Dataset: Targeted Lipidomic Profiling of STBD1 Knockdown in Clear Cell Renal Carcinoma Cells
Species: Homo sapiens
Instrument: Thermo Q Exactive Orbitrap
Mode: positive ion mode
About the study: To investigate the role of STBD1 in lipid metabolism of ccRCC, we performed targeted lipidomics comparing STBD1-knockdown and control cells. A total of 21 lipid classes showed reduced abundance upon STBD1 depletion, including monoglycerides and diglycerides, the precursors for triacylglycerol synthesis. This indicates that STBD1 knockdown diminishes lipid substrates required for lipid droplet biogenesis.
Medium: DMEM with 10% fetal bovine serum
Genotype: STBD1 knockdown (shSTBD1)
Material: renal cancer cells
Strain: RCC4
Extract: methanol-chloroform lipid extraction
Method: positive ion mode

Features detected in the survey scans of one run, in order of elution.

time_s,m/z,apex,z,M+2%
474,250.988,4.3e4,-,-
474,474.285,4.1e4,-,-
474,774.530,3.8e4,-,-
474,552.572,3.8e4,-,-
474,385.349,3.6e4,-,-
474,234.221,3.4e4,-,-
474,243.123,3.3e4,-,-
474,299.222,3.2e4,-,-
474,280.235,3.2e4,-,-
474,265.252,3.1e4,-,-
476,740.564,6.1e5,1,-
476,718.583,1.9e5,-,-
476,412.415,1.9e5,-,-
476,840.612,1.6e5,1,-
476,691.575,1.4e5,1,-
476,862.593,1.3e5,1,-
476,556.530,8.5e4,1,-
476,713.557,7.8e4,-,-
476,799.594,7.4e4,-,-
476,878.572,4.8e4,-,-
476,721.461,4.7e4,-,-
476,226.180,4.6e4,-,-
476,840.553,4.4e4,-,-
476,488.301,3.5e4,-,-
476,372.347,3.3e4,-,-
477,651.535,9.0e5,1,-
477,928.591,4.5e5,1,-
477,911.565,3.4e5,1,25
477,1210.815,3.1e5,1,30
477,1215.770,3.0e5,1,-
477,933.547,2.8e5,1,29
477,526.520,2.4e5,1,-
477,816.551,1.6e5,1,-
477,955.529,1.4e5,1,-
477,1237.825,1.3e5,-,-
477,1252.847,9.3e4,-,-
477,1232.746,9.3e4,-,-
477,790.807,5.3e4,-,-
477,473.265,4.3e4,-,-
479,551.504,2.4e5,-,-
479,833.516,5.3e4,-,-
479,459.249,4.3e4,-,-
480,752.521,4.7e5,-,-
480,786.502,3.3e5,-,-
480,909.547,1.1e5,1,-
480,809.489,8.0e4,-,-
480,834.523,6.0e4,1,-
480,516.333,3.9e4,-,-
482,658.479,1.5e5,-,-
484,793.545,7.4e5,-,-
484,636.496,5.1e5,-,-
484,569.598,2.7e5,-,-
484,831.566,1.6e5,-,-
485,1406.143,8.6e5,1,-
485,702.575,7.3e5,-,-
485,739.529,5.8e5,-,-
485,775.549,4.4e5,1,-
485,714.507,3.5e5,-,-
485,619.118,2.7e5,-,-
487,908.617,7.9e5,1,-
487,453.228,3.5e5,-,-
487,279.232,1.8e5,-,-
488,859.531,8.7e5,-,-
488,790.538,4.8e5,-,-
488,651.534,4.8e5,-,-
488,690.543,4.8e5,1,-
488,676.527,3.6e5,-,-
488,439.213,3.4e5,-,-
488,274.274,2.7e5,-,-
488,637.500,2.5e5,-,-
488,740.557,2.3e5,-,-
490,706.473,8.1e5,-,-
490,338.341,5.3e5,-,-
490,858.527,5.0e5,-,-
490,858.601,4.4e5,1,-
490,776.580,4.3e5,-,-
490,716.560,3.4e5,-,-
490,798.564,3.4e5,-,-
490,752.558,2.1e5,-,-
491,676.477,6.8e5,-,-
491,251.200,2.8e5,-,-
491,1539.123,2.7e5,-,-
491,753.526,2.5e5,-,-
493,383.331,8.2e5,1,-
493,707.477,6.4e5,-,-
494,820.585,8.8e5,1,-
494,1444.178,4.6e5,-,-
494,736.514,3.7e5,-,-
494,931.527,3.2e5,-,-
494,736.635,2.1e5,-,-
494,385.346,2.1e5,-,-
495,1438.085,7.1e5,1,42
495,759.622,6.2e5,-,-
495,661.528,4.3e5,-,-
495,935.562,3.8e5,-,-
495,796.507,2.9e5,-,-
497,751.572,4.5e5,-,-
497,539.514,3.6e5,-,-
497,1492.178,2.8e5,-,-
498,510.489,7.4e5,1,-
